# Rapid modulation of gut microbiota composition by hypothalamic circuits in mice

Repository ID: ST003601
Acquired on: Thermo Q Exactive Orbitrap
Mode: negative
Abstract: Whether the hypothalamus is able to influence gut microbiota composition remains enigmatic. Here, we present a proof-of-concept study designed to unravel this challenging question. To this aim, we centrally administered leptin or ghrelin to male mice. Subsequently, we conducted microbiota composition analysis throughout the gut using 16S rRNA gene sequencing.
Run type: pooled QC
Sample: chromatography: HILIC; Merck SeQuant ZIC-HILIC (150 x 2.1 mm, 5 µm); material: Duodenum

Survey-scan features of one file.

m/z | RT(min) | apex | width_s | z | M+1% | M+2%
68.9958 | 23.07 | 3.0e5 | 22 | - | - | -
131.0725 | 23.07 | 8.5e4 | 100 | - | - | -
144.0315 | 23.07 | 7.8e4 | 23 | - | - | -
171.0786 | 23.07 | 5.9e4 | 212 | - | - | -
109.0420 | 23.07 | 5.7e4 | 81 | - | - | -
185.0939 | 23.07 | 4.9e4 | 58 | - | - | -
189.8707 | 23.07 | 4.8e4 | 61 | - | - | -
132.0679 | 23.07 | 3.7e4 | 48 | - | - | -
172.9423 | 23.07 | 2.8e4 | 38 | - | - | -
74.0249 | 23.07 | 2.6e4 | 35 | - | - | -
299.9312 | 23.13 | 3.6e4 | 26 | - | - | -
140.0367 | 23.13 | 3.4e4 | 32 | - | - | -
91.0273 | 23.18 | 4.4e5 | 22 | - | - | -
90.9889 | 23.18 | 9.4e4 | 39 | - | - | -
177.9066 | 23.18 | 5.9e4 | 51 | - | - | -
296.9816 | 23.18 | 4.5e4 | 35 | - | - | -
114.9911 | 23.18 | 4.3e4 | 39 | - | - | -
130.9935 | 23.18 | 4.2e4 | 93 | - | - | -
299.9187 | 23.18 | 3.3e4 | 35 | - | - | -
177.0411 | 23.18 | 2.5e4 | 16 | - | - | -
159.9874 | 23.23 | 4.4e4 | 83 | - | - | -
327.2336 | 23.23 | 4.3e4 | 19 | - | - | -
168.8372 | 23.23 | 3.5e4 | 22 | - | - | -
129.9376 | 23.23 | 3.0e4 | 22 | - | - | -
137.0255 | 23.29 | 5.8e4 | 343 | - | - | -
142.9829 | 23.29 | 4.6e4 | 80 | - | - | -
317.8302 | 23.29 | 3.9e4 | 48 | - | - | -
181.9184 | 23.29 | 2.7e4 | 16 | - | - | -
151.0624 | 23.29 | 2.2e4 | 19 | - | - | -
90.9805 | 23.34 | 3.1e5 | 42 | - | - | -
180.9739 | 23.34 | 1.9e5 | 375 | - | - | -
197.8085 | 23.34 | 1.2e5 | 29 | - | - | -
195.8116 | 23.34 | 1.2e5 | 39 | - | - | -
180.0676 | 23.34 | 4.2e4 | 48 | - | - | -
197.0675 | 23.34 | 3.9e4 | 58 | - | - | -
219.0149 | 23.34 | 3.8e4 | 35 | - | - | -
239.0778 | 23.34 | 3.7e4 | 29 | - | - | -
126.0210 | 23.34 | 2.8e4 | 16 | - | - | -
115.0162 | 23.39 | 4.1e4 | 35 | - | - | -
82.9466 | 23.45 | 4.7e4 | 45 | - | - | -
73.9707 | 23.45 | 4.3e4 | 84 | - | - | -
159.9664 | 23.45 | 4.0e4 | 135 | - | - | -
69.0095 | 23.50 | 4.0e4 | 129 | - | - | -
199.8054 | 23.55 | 4.4e4 | 26 | - | - | -
91.0276 | 23.61 | 4.5e5 | 26 | - | - | -
118.0241 | 23.61 | 3.8e4 | 36 | - | - | -
243.0621 | 23.61 | 2.5e4 | 29 | - | - | -
94.0121 | 23.66 | 7.5e4 | 305 | - | - | -
113.0258 | 23.66 | 5.2e4 | 100 | - | - | -
213.9115 | 23.66 | 4.5e4 | 58 | - | - | -
140.0366 | 23.66 | 4.0e4 | 16 | - | - | -
193.8547 | 23.66 | 2.4e4 | 23 | - | - | -
182.9977 | 23.71 | 8.3e4 | 45 | - | - | -
113.0006 | 23.71 | 5.4e4 | 32 | - | - | -
277.9061 | 23.71 | 5.0e4 | 42 | - | - | -
213.9173 | 23.71 | 4.7e4 | 26 | - | - | -
187.0983 | 23.71 | 3.9e4 | 42 | - | - | -
181.0378 | 23.77 | 4.9e4 | 58 | - | - | -
136.8958 | 23.77 | 4.6e4 | 29 | - | - | -
90.9114 | 23.77 | 4.5e4 | 39 | - | - | -
146.9245 | 23.82 | 1.2e5 | 49 | - | - | -
194.9250 | 23.87 | 1.5e5 | 65 | - | - | -
247.8925 | 23.87 | 1.1e5 | 68 | - | - | -
209.9197 | 23.87 | 9.3e4 | 106 | - | - | -
182.9973 | 23.87 | 9.0e4 | 49 | - | - | -
211.9144 | 23.87 | 8.6e4 | 202 | - | - | -
148.9199 | 23.87 | 5.9e4 | 55 | - | - | -
245.9022 | 23.87 | 4.6e4 | 16 | - | - | -
190.9504 | 23.87 | 4.5e4 | 68 | - | - | -
316.9484 | 23.87 | 4.1e4 | 16 | - | - | -
136.9111 | 23.87 | 4.1e4 | 45 | - | - | -
114.0208 | 23.87 | 3.3e4 | 29 | - | - | -
262.9116 | 23.87 | 3.2e4 | 29 | - | - | -
192.9296 | 23.93 | 3.2e5 | 49 | - | - | -
226.9097 | 23.93 | 1.4e5 | 74 | - | - | -
91.0131 | 23.93 | 1.4e5 | 10 | - | - | -
92.0107 | 23.93 | 9.9e4 | 94 | - | - | -
260.9160 | 23.93 | 7.8e4 | 45 | - | - | -
180.0676 | 23.93 | 3.4e4 | 20 | - | - | -
333.9380 | 23.98 | 2.8e4 | 23 | - | - | -
90.9854 | 24.04 | 6.2e4 | 45 | - | - | -
91.0972 | 24.04 | 4.7e4 | 19 | - | - | -
163.9146 | 24.04 | 3.8e4 | 32 | - | - | -
245.9032 | 24.04 | 3.5e4 | 61 | - | - | -
272.9119 | 24.04 | 3.3e4 | 32 | - | - | -
91.0277 | 24.09 | 4.4e5 | 39 | - | - | -
91.0231 | 24.09 | 7.7e4 | 13 | - | - | -
194.0829 | 24.09 | 5.8e4 | 126 | - | - | -
137.0467 | 24.09 | 3.3e4 | 36 | - | - | -
74.0249 | 24.09 | 2.4e4 | 42 | - | - | -
163.0259 | 24.15 | 1.6e5 | 231 | - | - | -
90.9887 | 24.15 | 9.7e4 | 26 | - | - | -
228.9048 | 24.15 | 7.1e4 | 129 | - | - | -
113.0564 | 24.15 | 4.6e4 | 65 | - | - | -
199.8874 | 24.15 | 4.5e4 | 29 | - | - | -
68.9946 | 24.15 | 4.4e4 | 55 | - | - | -
327.2333 | 24.15 | 3.9e4 | 65 | - | - | -
245.8948 | 24.20 | 7.0e5 | 205 | - | - | -
92.9755 | 24.20 | 1.2e5 | 177 | - | - | -
403.3067 | 24.20 | 4.9e4 | 100 | - | - | -
